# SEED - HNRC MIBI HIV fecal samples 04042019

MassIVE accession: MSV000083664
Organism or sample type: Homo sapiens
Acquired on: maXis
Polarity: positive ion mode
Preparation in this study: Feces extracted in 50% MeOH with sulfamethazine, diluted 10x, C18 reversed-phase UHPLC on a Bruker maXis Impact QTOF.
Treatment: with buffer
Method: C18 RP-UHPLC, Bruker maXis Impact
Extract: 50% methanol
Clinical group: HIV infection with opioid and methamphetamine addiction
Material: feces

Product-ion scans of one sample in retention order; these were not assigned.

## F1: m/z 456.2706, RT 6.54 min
M/Z, Int.
89.0616, 42
121.0658, 96
122.0693, 16
133.0873, 62
144.0776, 18
147.0811, 34
165.0927, 33
177.1170, 20
199.0974, 17
233.1918, 58
234.1945, 15
243.1218, 19
277.2167, 31
331.1753, 22
363.1772, 30
375.2014, 16
407.2057, 66
451.2296, 40
453.2593, 126
453.7625, 91
454.2626, 36
456.2692, 1000

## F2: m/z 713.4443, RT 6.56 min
M/Z, Int.
713.4448, 1000

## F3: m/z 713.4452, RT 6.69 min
M/Z, Int.
713.4451, 1000

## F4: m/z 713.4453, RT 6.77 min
M/Z, Int.
713.4448, 1000

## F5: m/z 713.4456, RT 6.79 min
M/Z, Int.
133.0876, 5
713.4448, 1000

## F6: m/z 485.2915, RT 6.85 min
M/Z, Int.
89.0618, 119
109.1051, 58
121.0656, 332
123.0441, 48
133.0865, 113
147.0827, 84
149.0974, 100
165.0921, 209
177.1296, 63
209.1140, 64
233.1907, 124
247.2064, 60
277.2186, 265
291.2307, 57
313.2732, 197
314.2705, 53
359.2081, 77
421.2622, 113
463.3072, 57
482.2618, 51
485.2924, 1000

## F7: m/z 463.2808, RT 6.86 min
M/Z, Int.
89.0620, 61
93.0740, 60
135.0816, 46
147.0839, 50
164.0719, 62
165.0903, 48
277.1573, 51
293.3073, 51
397.2447, 180
398.2431, 53
403.2547, 46
407.2102, 49
415.2523, 230
416.2542, 60
421.2743, 136
433.2629, 292
451.2342, 54
451.2783, 193
452.2726, 59
460.2772, 81
461.2857, 95
463.2777, 1000

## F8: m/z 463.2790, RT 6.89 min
M/Z, Int.
90.9775, 166
109.1033, 260
119.0867, 210
121.0658, 206
149.0969, 1000
165.0930, 322
247.2084, 232
292.2995, 273
374.2937, 263
397.2512, 411
415.2588, 575
421.2743, 269
433.2631, 836
434.2680, 383
451.2758, 536
452.2785, 243
460.2711, 249
460.7731, 241
461.2909, 271

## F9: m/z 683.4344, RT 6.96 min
M/Z, Int.
683.4343, 1000

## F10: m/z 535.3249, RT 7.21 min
M/Z, Int.
184.0734, 7
343.2216, 5
533.3825, 7
535.3254, 1000

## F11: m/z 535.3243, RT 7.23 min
M/Z, Int.
184.0703, 5
343.2188, 9
423.2015, 6
532.3696, 7
533.3748, 11
535.3246, 1000

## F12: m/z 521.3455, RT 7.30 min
M/Z, Int.
93.0731, 36
95.0890, 22
104.1078, 37
133.0891, 32
184.0741, 60
225.1707, 22
343.2268, 25
369.2769, 39
481.3614, 30
519.3334, 124
519.8289, 106
521.3468, 1000

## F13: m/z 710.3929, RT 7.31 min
M/Z, Int.
87.0475, 13
89.0619, 15
174.0604, 13
233.1870, 20
277.2147, 18
278.2237, 14
651.4112, 15
706.4613, 13
706.9301, 15
707.4500, 67
708.4324, 17
708.4902, 34
710.3910, 1000

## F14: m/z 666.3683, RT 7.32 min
M/Z, Int.
89.0615, 15
121.0671, 9
233.1923, 21
277.2130, 17
607.3793, 12
608.3782, 10
662.4224, 9
663.4173, 45
664.4434, 16
666.3653, 1000

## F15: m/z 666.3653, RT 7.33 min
M/Z, Int.
89.0620, 13
133.0859, 13
233.1918, 34
277.2222, 13
339.2882, 10
607.3860, 15
608.3794, 14
663.4326, 37
664.4478, 10
666.3657, 1000

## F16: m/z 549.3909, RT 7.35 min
M/Z, Int.
79.0540, 45
104.1089, 30
174.0755, 30
184.0753, 124
191.1047, 1000
192.1073, 163
235.1391, 28
315.1787, 29
367.3228, 28
549.3914, 361

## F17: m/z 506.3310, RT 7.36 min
M/Z, Int.
208.0438, 106
470.3087, 24
488.3203, 1000
489.3236, 336
490.3222, 78

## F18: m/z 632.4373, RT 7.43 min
M/Z, Int.
89.0591, 59
101.0622, 1000
102.0629, 62
147.0830, 77
149.0975, 62
165.0906, 80
205.1615, 89
233.1415, 72
233.1898, 354
277.2194, 267
278.2229, 56
405.2601, 60
577.4191, 82
632.4330, 421

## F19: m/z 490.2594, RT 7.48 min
M/Z, Int.
142.0608, 55
255.1438, 61
317.2113, 66
377.2661, 69
474.3115, 104
487.3748, 97
488.3538, 101
490.2617, 1000

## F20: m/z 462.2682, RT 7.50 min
M/Z, Int.
149.0975, 17
165.0915, 31
181.0325, 23
208.0443, 426
209.0482, 86
210.0557, 18
401.2582, 19
416.2609, 32
444.2580, 751
445.2612, 230
446.2611, 76
462.2688, 1000

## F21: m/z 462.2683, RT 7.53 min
M/Z, Int.
93.0703, 18
149.0948, 19
165.0939, 22
181.0331, 33
196.0442, 32
208.0439, 520
209.0483, 116
210.0405, 34
264.1130, 14
416.2621, 54
444.1633, 14
444.2573, 697
445.2610, 268
446.2578, 55
462.2671, 1000

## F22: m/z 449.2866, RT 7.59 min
M/Z, Int.
151.0808, 53
165.0921, 123
447.3078, 295
449.2881, 1000

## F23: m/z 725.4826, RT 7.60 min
M/Z, Int.
171.0640, 51
725.4814, 1000

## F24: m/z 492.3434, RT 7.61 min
M/Z, Int.
155.0114, 275
320.3323, 1000
338.3466, 272
474.3044, 653
492.3399, 678

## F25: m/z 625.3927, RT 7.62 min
M/Z, Int.
393.9716, 27
413.9784, 21
455.9886, 32
475.9942, 34
477.9900, 49
540.0060, 125
541.0107, 25
558.0176, 40
622.0291, 1000
623.0330, 261
625.3937, 49

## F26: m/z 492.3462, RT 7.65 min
M/Z, Int.
133.1042, 355
147.1156, 368
320.3358, 1000
321.3321, 368
338.3408, 350
372.2590, 477
418.3245, 436
474.3124, 427
492.3390, 764

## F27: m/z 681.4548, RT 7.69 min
M/Z, Int.
508.5140, 6
681.4557, 1000

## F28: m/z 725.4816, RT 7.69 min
M/Z, Int.
725.4813, 1000

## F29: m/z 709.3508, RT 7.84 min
M/Z, Int.
131.0861, 36
133.0891, 40
199.1486, 50
227.1809, 34
233.0407, 75
233.1900, 47
234.0395, 42
235.0343, 52
241.1941, 39
319.0745, 167
320.2521, 33
321.0737, 37
337.2508, 86
338.2582, 49
355.2635, 1000
356.2674, 306
449.2882, 160
638.3362, 33
655.3149, 36
656.3224, 40
673.3293, 85
706.4398, 43

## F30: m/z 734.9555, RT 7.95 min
M/Z, Int.
89.0614, 55
133.0881, 75
734.9493, 1000

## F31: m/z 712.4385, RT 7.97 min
M/Z, Int.
89.0610, 28
133.0862, 27
177.1149, 17
325.2165, 42
436.3372, 22
712.4363, 1000

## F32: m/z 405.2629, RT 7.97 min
M/Z, Int.
293.1380, 55
319.1988, 41
337.2054, 102
405.2636, 1000

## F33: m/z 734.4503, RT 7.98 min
M/Z, Int.
89.0609, 30
124.0799, 29
133.0859, 34
165.0920, 162
166.0913, 35
179.0486, 107
233.0592, 88
245.0561, 37
308.0934, 391
309.0955, 48
690.4218, 31
690.9220, 82
691.4351, 30
732.4454, 40
734.4512, 1000

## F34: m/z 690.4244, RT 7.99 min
M/Z, Int.
89.0614, 46
133.0886, 28
199.1539, 13
233.0387, 14
319.0767, 21
690.4239, 1000

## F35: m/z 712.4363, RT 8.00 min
M/Z, Int.
306.2785, 105
325.2132, 60
668.4057, 32
668.9213, 51
669.4122, 41
712.4351, 1000

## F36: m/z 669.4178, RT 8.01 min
M/Z, Int.
87.0458, 22
89.0629, 17
111.1161, 17
133.0877, 37
177.1149, 19
554.3409, 37
666.4246, 36
669.4163, 1000

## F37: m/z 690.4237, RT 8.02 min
M/Z, Int.
89.0580, 26
128.9584, 25
135.1205, 29
184.0715, 55
201.1678, 33
233.0379, 87
239.1087, 28
319.0710, 31
321.2590, 33
325.2253, 25
339.2694, 42
357.2828, 43
646.4033, 35
646.9168, 35
688.3843, 27
690.4242, 1000

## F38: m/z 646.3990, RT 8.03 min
M/Z, Int.
89.0625, 10
133.0867, 33
233.1953, 10
239.1087, 14
611.3629, 13
643.3842, 19
644.3860, 17
646.3990, 1000

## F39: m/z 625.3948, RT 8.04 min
M/Z, Int.
393.9713, 31
413.9784, 22
475.9967, 30
477.9922, 53
540.0073, 129
541.0116, 21
558.0191, 42
622.0288, 1000
623.0310, 245
625.3905, 92

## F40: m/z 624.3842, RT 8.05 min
M/Z, Int.
393.9717, 26
475.9928, 22
477.9907, 43
540.0062, 111
558.0153, 31
622.0291, 1000
624.3851, 56

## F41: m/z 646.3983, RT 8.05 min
M/Z, Int.
89.0619, 21
121.0681, 19
173.0217, 19
607.3941, 22
644.0142, 37
646.3980, 1000

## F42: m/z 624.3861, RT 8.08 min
M/Z, Int.
393.9712, 24
475.9930, 27
477.9890, 43
540.0068, 112
558.0165, 40
622.0289, 1000
624.3852, 37

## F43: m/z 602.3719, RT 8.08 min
M/Z, Int.
89.0634, 16
128.9534, 16
133.0901, 19
134.0895, 17
541.3879, 18
599.3608, 24
599.8555, 25
600.3816, 23
602.3732, 1000

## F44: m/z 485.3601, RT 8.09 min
M/Z, Int.
165.0894, 39
485.3618, 1000

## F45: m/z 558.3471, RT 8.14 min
M/Z, Int.
185.9904, 38
556.3399, 68
558.3468, 1000

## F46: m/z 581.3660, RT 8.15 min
M/Z, Int.
580.3579, 476
580.8604, 294
581.2638, 34
581.3651, 1000

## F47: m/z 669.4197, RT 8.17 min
M/Z, Int.
128.9527, 31
185.9948, 35
667.4061, 68
667.9136, 87
669.4210, 1000

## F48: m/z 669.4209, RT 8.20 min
M/Z, Int.
667.3956, 145
667.9108, 167
669.4183, 1000

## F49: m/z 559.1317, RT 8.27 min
M/Z, Int.
119.0858, 51
223.0652, 135
224.0657, 59
225.0471, 90
283.0494, 44
285.0143, 37
300.0662, 73
301.2111, 212
302.2161, 58
357.0634, 96
358.0648, 35
423.3834, 35
557.4553, 52
559.1299, 1000

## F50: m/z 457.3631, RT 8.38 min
M/Z, Int.
119.0891, 44
457.3625, 1000

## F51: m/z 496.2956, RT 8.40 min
M/Z, Int.
112.0907, 45
156.0763, 54
187.0402, 58
493.3135, 1000
494.3219, 381
496.2967, 548

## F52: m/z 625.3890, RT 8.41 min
M/Z, Int.
393.9721, 25
477.9935, 44
540.0054, 117
541.0080, 23
558.0184, 34
622.0286, 1000
623.0327, 243
625.3919, 51

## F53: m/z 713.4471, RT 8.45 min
M/Z, Int.
194.9982, 37
306.2798, 90
315.2245, 37
319.0731, 37
341.0555, 96
357.2811, 38
381.2970, 39
397.2744, 635
398.2797, 133
399.2798, 67
711.5211, 37
713.4427, 1000

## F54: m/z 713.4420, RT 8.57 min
M/Z, Int.
341.0535, 168
342.0625, 62
343.0542, 55
397.2688, 85
539.5220, 40
641.4148, 45
694.5959, 51
711.4309, 111
711.5163, 76
711.9299, 73
713.4464, 1000

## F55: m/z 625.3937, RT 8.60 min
M/Z, Int.
393.9709, 31
415.9734, 22
455.9879, 28
475.9901, 32
477.9893, 47
540.0062, 143
541.0096, 24
558.0169, 39
622.0288, 1000
623.0313, 241
625.3921, 70

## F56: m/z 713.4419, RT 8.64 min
M/Z, Int.
133.0853, 61
149.0952, 35
306.2646, 44
619.4315, 37
711.4435, 47
711.5045, 40
713.4460, 1000

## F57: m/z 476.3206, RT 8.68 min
M/Z, Int.
194.0301, 191
195.0319, 34
250.0874, 28
251.0479, 34
307.1090, 65
363.1742, 63
364.1762, 23
458.3079, 1000
459.3130, 281
460.3081, 79
473.3874, 56
474.3813, 24

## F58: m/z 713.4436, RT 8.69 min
M/Z, Int.
195.0026, 66
306.2783, 46
619.4368, 37
682.4385, 40
711.4839, 37
713.4413, 1000

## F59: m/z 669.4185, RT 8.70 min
M/Z, Int.
114.0253, 28
165.0916, 27
277.2150, 25
284.2767, 26
320.2912, 24
667.9149, 57
669.4194, 1000

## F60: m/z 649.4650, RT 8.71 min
M/Z, Int.
165.0910, 31
226.2558, 51
268.2753, 91
478.2909, 26
546.8447, 31
646.3932, 154
646.9012, 172
647.3953, 115
647.4412, 43
647.9039, 69
649.4639, 1000

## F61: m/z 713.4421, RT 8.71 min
M/Z, Int.
195.0045, 102
279.2311, 41
306.2870, 71
619.4326, 47
695.5718, 43
713.4450, 1000

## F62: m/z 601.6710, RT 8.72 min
M/Z, Int.
128.9544, 337
132.9865, 297
145.1033, 278
163.1134, 278
164.0101, 690
233.1913, 331
277.2214, 434
359.2093, 306
598.4648, 319
601.6715, 1000

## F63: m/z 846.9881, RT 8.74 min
M/Z, Int.
147.0828, 30
210.1181, 31
234.1983, 25
242.8499, 24
277.2193, 67
814.4896, 32
814.9946, 21
815.5002, 26
843.9985, 48
844.5191, 59
846.9885, 1000
